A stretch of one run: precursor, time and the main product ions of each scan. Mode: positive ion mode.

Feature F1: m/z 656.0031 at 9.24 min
115.112,30 159.139,22 173.154,100 174.136,12 174.158,19 175.133,45 214.155,16 231.193,29 233.177,79 269.722,89 270.222,16 272.198,25 278.719,20 281.252,17 289.232,42 291.219,15 298.743,44 309.278,17 327.766,23 330.233,17 347.279,21 359.262,20 385.810,17 388.279,18 405.325,22 414.822,14 480.400,17 653.479,15

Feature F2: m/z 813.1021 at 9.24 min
115.113,8 117.089,15 149.136,3 173.154,12 174.158,8 175.131,8 231.194,7 233.173,6 269.715,4 270.221,3 289.234,4 299.237,3 330.228,3 356.775,3 427.301,5 429.272,4 449.352,3 617.436,3 644.517,4 767.899,3 801.110,4 801.604,5 809.611,65 810.116,100 810.217,3 810.614,39 811.119,23 813.092,30

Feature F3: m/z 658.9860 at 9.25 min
115.111,21 117.090,24 159.140,9 173.152,54 174.152,14 175.131,19 215.161,9 231.195,28 233.173,18 243.179,18 261.201,11 269.719,17 270.224,12 289.237,10 298.743,33 299.237,12 301.223,16 327.762,19 328.766,11 356.780,11 388.291,9 407.288,10 423.324,9 445.345,10 655.998,100 656.500,68 656.622,9 657.002,30

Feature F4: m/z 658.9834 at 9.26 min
115.112,26 117.090,20 173.152,88 174.157,11 175.131,17 231.196,28 232.197,18 233.171,17 243.177,11 249.206,12 269.720,41 270.222,20 272.699,18 298.737,15 299.239,17 301.217,23 307.745,12 309.279,15 327.758,23 330.235,13 347.279,18 356.781,12 357.285,15 386.312,13 407.310,11 655.994,87 656.495,100 656.995,38

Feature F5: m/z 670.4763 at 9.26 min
115.110,8 173.154,10 231.193,2 243.175,4 272.195,2 272.702,3 301.718,2 387.276,2 658.478,6 658.975,6 666.509,5 666.987,94 667.490,100 667.903,2 667.991,63 668.491,22 670.468,33

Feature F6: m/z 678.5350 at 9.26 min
174.156,11 255.232,32 256.235,19 283.260,13 297.278,12 298.272,8 338.220,13 365.134,14 366.134,9 495.263,15 542.361,9 553.400,9 648.328,8 656.005,12 659.472,10 663.453,11 664.455,9 666.453,9 670.512,8 674.980,22 675.167,9 675.473,11 675.972,15 676.533,13 676.599,11 676.664,24 676.955,12 678.526,100

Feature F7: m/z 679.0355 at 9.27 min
117.089,22 118.094,10 173.154,17 175.129,9 232.108,9 255.229,46 280.261,9 283.263,11 301.294,9 337.102,17 337.303,10 365.136,17 406.322,11 447.340,9 455.819,10 496.267,21 608.379,12 672.143,10 675.478,44 675.843,11 675.964,23 676.163,11 676.455,14 676.489,13 676.659,19 676.979,15 677.447,38 679.029,100

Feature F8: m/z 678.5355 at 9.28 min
116.111,6 149.133,7 233.173,6 255.232,35 256.237,10 262.256,6 280.185,12 283.249,9 291.220,11 297.278,10 337.107,10 356.787,6 365.136,17 380.287,7 406.330,6 484.352,10 495.280,7 551.322,9 618.094,7 663.452,11 670.007,14 670.518,9 674.975,25 675.476,39 675.974,23 676.499,12 676.604,6 678.526,100

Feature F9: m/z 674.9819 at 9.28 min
107.969,11 123.116,11 128.065,13 131.070,12 145.106,11 200.176,15 228.208,10 233.180,13 241.200,10 255.234,15 263.241,15 295.272,10 309.279,13 327.301,13 365.136,16 387.216,11 403.314,14 425.286,11 620.171,11 666.464,12 670.521,10 671.044,11 671.475,39 671.804,10 671.970,13 672.495,14 672.604,25 674.979,100

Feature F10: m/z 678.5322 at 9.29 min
173.156,11 175.133,4 233.174,9 255.231,11 283.267,6 308.291,4 312.310,5 327.759,5 337.107,9 347.275,8 365.132,11 437.683,4 656.490,4 666.984,4 670.009,5 670.505,4 674.977,17 675.479,26 675.536,8 675.971,13 676.476,15 676.570,8 676.659,8 678.526,100

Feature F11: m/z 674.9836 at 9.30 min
117.094,12 159.139,12 170.028,11 175.163,12 176.138,10 186.995,12 190.999,14 205.158,10 255.227,15 283.255,12 289.242,11 291.719,12 298.279,10 333.183,10 365.286,10 496.827,11 637.385,13 666.462,12 667.495,10 668.458,10 670.010,11 670.514,16 670.969,41 671.028,16 671.471,28 671.970,18 672.804,10 674.976,100

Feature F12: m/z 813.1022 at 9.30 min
115.111,9 117.091,11 129.093,3 173.154,22 175.134,4 185.137,4 231.200,4 233.176,7 234.178,6 269.720,4 299.241,4 327.764,6 328.759,3 369.260,5 399.192,3 429.278,5 601.422,6 753.522,4 801.608,5 807.689,4 808.921,5 809.613,66 810.114,100 810.619,46 810.983,5 811.118,20 811.286,4 813.096,44

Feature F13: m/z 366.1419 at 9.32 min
109.099,16 112.085,12 133.078,14 151.097,16 324.329,15 349.185,14 366.139,100

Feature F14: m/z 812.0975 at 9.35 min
109.070,4 115.075,4 115.111,12 117.093,15 159.135,4 173.153,26 175.130,11 177.089,3 210.117,3 231.158,5 233.172,5 407.298,5 429.278,3 487.312,3 554.453,4 590.494,5 644.524,4 764.223,4 807.084,3 808.796,5 809.451,4 809.508,4 809.612,90 809.920,6 810.115,100 810.488,5 812.092,70

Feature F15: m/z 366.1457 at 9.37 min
133.083,45 151.097,36 159.114,55 183.138,48 243.097,100 330.185,67 347.305,38 350.219,60 361.944,31 364.064,48 364.178,48

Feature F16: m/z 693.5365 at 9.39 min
108.084,5 115.077,4 115.111,11 116.081,4 117.089,4 158.130,4 159.135,5 173.155,9 177.134,4 208.925,5 233.176,6 289.245,4 291.210,6 347.282,6 386.809,4 612.496,4 657.993,4 685.013,6 685.519,13 685.592,4 685.991,4 687.493,4 690.519,8 691.511,8 691.582,11 693.533,100

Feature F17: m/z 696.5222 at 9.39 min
97.099,8 109.101,7 115.112,10 133.097,7 147.052,7 173.155,21 199.160,8 233.182,13 269.715,20 271.170,7 298.740,7 325.265,7 359.771,7 378.200,7 380.380,8 423.824,7 425.311,11 677.486,7 687.947,8 692.648,7 693.531,79 693.672,7 694.034,100 694.171,7 694.433,10 694.533,39 696.513,32

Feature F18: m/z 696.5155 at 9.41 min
115.112,8 117.091,10 118.093,4 173.152,7 175.134,4 176.133,4 233.170,7 277.261,4 281.244,5 309.282,5 311.216,5 396.171,4 405.315,5 429.371,8 481.395,4 675.444,4 685.014,6 685.521,15 686.012,5 688.005,5 692.763,4 693.455,6 693.529,100 694.033,76 694.531,30 696.511,79

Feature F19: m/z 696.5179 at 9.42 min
115.111,8 117.091,8 157.120,2 159.139,3 173.152,12 174.155,3 175.134,5 231.192,4 233.178,3 234.178,2 289.242,3 291.218,5 298.740,2 301.211,2 369.287,2 429.278,3 659.479,2 679.465,3 685.016,17 685.517,6 686.031,3 687.498,3 687.988,6 693.467,2 693.531,100 694.032,95 694.532,37 696.510,72

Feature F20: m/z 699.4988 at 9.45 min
117.091,3 173.153,7 214.152,2 231.197,2 233.174,2 243.173,4 272.699,2 427.300,2 429.265,2 688.497,3 695.588,2 696.009,76 696.511,100 696.620,4 697.011,62 697.513,19 699.490,21

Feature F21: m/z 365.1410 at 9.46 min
108.094,3 115.072,2 129.991,2 151.097,2 164.077,2 211.115,2 243.097,5 268.297,2 363.295,2 365.136,100

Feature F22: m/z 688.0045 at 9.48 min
115.112,30 117.092,18 159.136,13 173.153,98 174.153,15 231.195,36 233.175,30 241.199,16 255.230,12 269.723,15 272.193,29 283.261,21 290.244,12 298.744,22 299.241,12 301.715,12 327.758,18 328.264,12 347.285,20 357.786,12 368.267,12 369.261,13 414.819,12 685.017,100 685.431,15 685.520,85 686.019,46 687.995,36

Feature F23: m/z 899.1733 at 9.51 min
115.114,22 117.092,8 173.152,16 175.136,11 213.151,8 216.163,7 231.155,8 231.194,11 232.199,8 233.176,14 243.119,7 251.192,9 288.952,10 349.271,8 388.281,10 389.288,7 438.332,7 538.433,9 698.485,21 698.993,7 737.500,9 818.648,8 888.102,8 895.951,8 896.672,63 896.910,8 897.174,100 897.667,52

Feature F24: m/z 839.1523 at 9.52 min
115.075,61 117.094,51 123.941,59 173.153,66 175.132,46 231.197,49 233.183,93 320.193,51 342.188,49 348.261,46 349.249,63 363.211,49 438.774,51 483.784,71 587.464,46 675.463,68 698.479,95 698.998,100 706.472,49 724.067,85 729.292,54 796.541,59 835.540,59 835.603,80 836.612,61 836.982,100 837.367,54 837.607,78

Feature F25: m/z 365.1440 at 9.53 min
107.070,74 114.068,65 133.090,68 177.995,61 227.047,61 243.095,100 319.282,58 363.177,71

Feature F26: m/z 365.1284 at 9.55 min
147.115,69 158.960,76 165.083,100 192.952,86

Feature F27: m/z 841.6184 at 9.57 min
115.113,13 117.090,8 118.091,8 173.153,12 175.129,7 224.168,8 230.167,6 231.203,12 255.152,6 265.163,7 296.934,6 299.743,7 323.310,6 406.330,11 427.301,7 497.840,8 539.287,6 612.432,6 795.553,6 833.103,7 836.618,6 838.529,12 838.631,98 838.934,13 839.136,100 839.641,50 839.837,7 841.610,79

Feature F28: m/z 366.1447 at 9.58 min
177.113,12 195.173,12 197.974,13 227.128,11 269.105,13 342.074,12 366.140,100

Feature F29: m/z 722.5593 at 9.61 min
115.112,12 117.093,12 121.102,8 173.154,15 174.159,6 175.131,9 233.176,7 240.155,5 251.185,6 311.305,6 317.250,5 540.410,5 651.827,5 666.481,6 692.496,5 713.974,5 715.033,6 716.309,7 718.594,8 719.614,13 720.243,5 720.550,11 720.608,8 720.634,6 720.648,7 720.687,5 721.002,7 722.551,100

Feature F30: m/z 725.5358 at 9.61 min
115.111,13 117.091,10 169.081,7 173.152,15 309.284,7 336.249,8 359.240,7 369.267,11 445.320,7 481.351,7 502.387,7 669.482,7 677.484,7 685.440,7 705.500,9 706.502,8 716.518,9 721.317,10 722.195,8 722.314,8 722.549,100 722.713,7 722.848,7 722.900,8 722.943,7 723.056,87 723.558,49 725.527,66

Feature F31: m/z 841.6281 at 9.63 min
99.082,6 115.111,30 117.093,5 173.155,23 175.130,9 177.140,5 185.132,5 208.122,5 214.153,6 231.154,6 231.195,12 232.205,5 233.176,7 234.176,9 251.179,5 255.226,9 257.167,6 289.243,5 356.775,5 425.311,6 772.800,5 837.384,5 838.634,81 838.917,8 839.135,100 839.635,62 839.795,7 841.618,54

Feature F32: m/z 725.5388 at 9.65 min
115.112,5 117.091,8 173.152,10 174.157,2 175.134,3 231.194,4 233.176,4 289.237,3 298.733,3 429.280,2 714.039,4 714.532,7 715.041,2 716.495,3 717.017,2 722.049,3 722.320,3 722.551,100 723.054,94 723.553,54 725.529,60

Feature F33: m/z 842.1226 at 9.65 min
99.082,7 115.112,17 117.091,16 173.152,38 175.130,14 177.147,7 215.170,6 231.197,15 232.199,7 233.177,16 234.172,6 255.149,6 269.718,7 371.238,7 473.367,8 485.350,8 587.471,7 615.506,7 822.714,7 832.761,6 838.264,6 838.637,89 839.138,100 839.519,7 839.637,84 840.138,35 840.253,10 842.121,63

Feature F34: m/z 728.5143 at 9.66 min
115.110,5 173.157,4 175.137,4 231.192,6 243.168,3 282.028,3 309.278,6 337.318,3 371.239,3 485.351,4 679.447,3 683.500,4 717.021,4 717.527,3 724.029,5 724.541,3 725.028,69 725.271,3 725.535,100 726.031,52 726.388,3 726.534,24 726.654,3 726.983,3 728.510,32

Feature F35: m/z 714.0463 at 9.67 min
115.113,17 137.134,10 144.076,10 159.144,9 173.154,41 175.134,16 192.143,10 215.164,11 231.195,23 233.179,13 251.186,9 269.715,12 270.238,11 272.194,11 283.265,22 307.733,9 308.242,16 379.208,11 462.341,10 484.365,12 485.433,10 542.042,10 654.512,14 710.548,15 711.551,12 712.493,11 712.543,21 714.037,100

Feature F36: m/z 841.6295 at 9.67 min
101.096,4 115.112,7 117.092,12 173.154,14 174.161,11 197.111,5 231.194,9 233.175,7 234.173,5 272.229,5 289.238,5 290.241,5 324.125,6 327.759,5 349.255,7 424.321,7 445.299,5 509.331,4 666.825,5 728.003,6 830.105,5 838.117,6 838.635,100 839.137,94 839.229,7 839.362,5 839.637,58 839.924,7

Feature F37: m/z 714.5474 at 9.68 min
115.112,26 117.093,18 173.154,30 175.130,8 231.196,46 232.201,7 233.177,7 243.176,10 255.231,10 269.719,23 283.263,9 289.235,8 298.739,18 299.234,10 301.220,10 327.757,16 328.266,11 336.759,12 347.278,8 349.256,8 356.775,18 357.802,10 367.278,8 385.797,10 446.319,9 575.451,8 711.942,8 714.539,100

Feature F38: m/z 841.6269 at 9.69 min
101.093,5 115.075,8 115.111,14 116.116,5 117.091,9 157.121,5 173.153,30 174.156,7 175.133,6 185.133,8 231.197,17 233.176,15 269.245,5 309.225,7 355.073,6 561.405,5 727.517,8 755.477,5 814.382,5 830.603,5 838.040,5 838.305,7 838.632,98 838.929,7 838.964,7 839.139,100 839.636,44 841.616,83

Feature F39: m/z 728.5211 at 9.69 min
173.154,8 214.156,3 243.176,2 445.314,3 716.526,3 717.022,5 724.508,2 724.555,4 725.030,62 725.531,100 725.692,2 726.033,62 726.536,21 728.511,27

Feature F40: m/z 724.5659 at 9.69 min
115.111,33 117.091,21 173.154,94 174.157,15 175.133,14 214.155,26 231.195,35 233.175,34 241.200,16 243.177,30 269.720,40 270.223,17 272.197,31 289.236,27 298.739,33 299.245,12 301.220,23 327.760,13 328.261,11 330.235,10 347.282,17 405.318,19 463.362,11 714.037,20 714.542,22 716.519,12 722.551,100 723.055,76

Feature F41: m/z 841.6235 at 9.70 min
115.110,11 117.092,7 139.113,5 173.153,24 175.131,8 182.090,5 231.194,14 233.174,5 241.218,5 249.082,5 255.229,5 289.238,7 296.212,5 333.858,5 407.298,6 423.361,5 561.403,5 615.501,5 729.152,5 830.345,5 833.123,7 838.080,5 838.639,77 838.799,5 838.934,5 839.135,100 839.632,66 841.617,61

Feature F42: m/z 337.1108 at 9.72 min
107.970,100 135.007,81 151.093,78 152.999,74 167.922,81 169.119,70 181.091,93 294.227,78 335.181,100 335.221,63

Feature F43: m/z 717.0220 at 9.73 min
115.112,22 117.091,25 173.155,56 174.158,13 175.133,15 231.195,30 232.201,13 233.173,19 243.175,12 255.230,34 269.722,23 272.195,10 283.262,33 284.267,42 289.237,15 298.741,17 299.238,11 301.218,12 301.719,11 309.228,11 309.276,12 327.760,12 330.739,12 377.202,11 714.040,90 714.540,100 715.041,62 717.012,39

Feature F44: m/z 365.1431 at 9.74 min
115.108,56 129.988,65 141.113,59 142.081,59 149.022,62 158.962,44 179.002,56 189.121,56 197.915,59 243.104,100 265.163,65

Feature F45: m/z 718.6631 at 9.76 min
115.112,30 117.091,18 173.154,100 174.157,10 175.132,20 214.154,12 231.195,48 233.175,25 241.201,10 250.201,8 251.184,7 255.230,7 261.204,10 269.719,45 270.221,10 272.196,7 283.264,17 289.236,21 290.235,7 298.740,23 299.242,16 327.761,16 347.278,17 356.777,7 405.319,15 714.043,26 714.534,14 718.654,18

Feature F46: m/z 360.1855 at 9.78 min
105.034,25 115.074,7 115.878,7 163.075,100 164.076,11 165.085,7 251.245,8 301.063,7 358.350,9

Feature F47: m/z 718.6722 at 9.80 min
101.063,15 115.111,61 117.091,28 142.939,21 173.153,93 175.134,22 177.091,22 178.093,16 214.155,25 231.196,54 232.192,14 233.174,14 234.173,16 255.231,77 269.718,44 270.227,19 283.265,100 284.267,23 289.233,41 298.741,29 310.845,20 347.279,14 405.316,36 415.336,17 511.278,16 714.034,49 714.544,31 715.042,21

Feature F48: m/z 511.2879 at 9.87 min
119.086,5 142.939,100 144.932,4 160.946,12 182.888,5 193.117,4 221.134,5 226.950,3 232.126,4 271.167,5 280.268,4 299.795,4 301.277,4 306.886,5 307.890,5 357.914,5 384.228,5 450.816,7 465.366,3 508.408,5 511.282,20

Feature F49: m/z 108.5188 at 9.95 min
88.953,48 89.942,43 90.007,68 94.013,43 98.012,57 98.961,36 99.013,100

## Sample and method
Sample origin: Homo sapiens
Acquired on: maXis
Study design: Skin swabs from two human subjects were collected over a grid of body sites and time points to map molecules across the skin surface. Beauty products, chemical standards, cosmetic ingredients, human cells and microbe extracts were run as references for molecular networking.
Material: skin swab
Study: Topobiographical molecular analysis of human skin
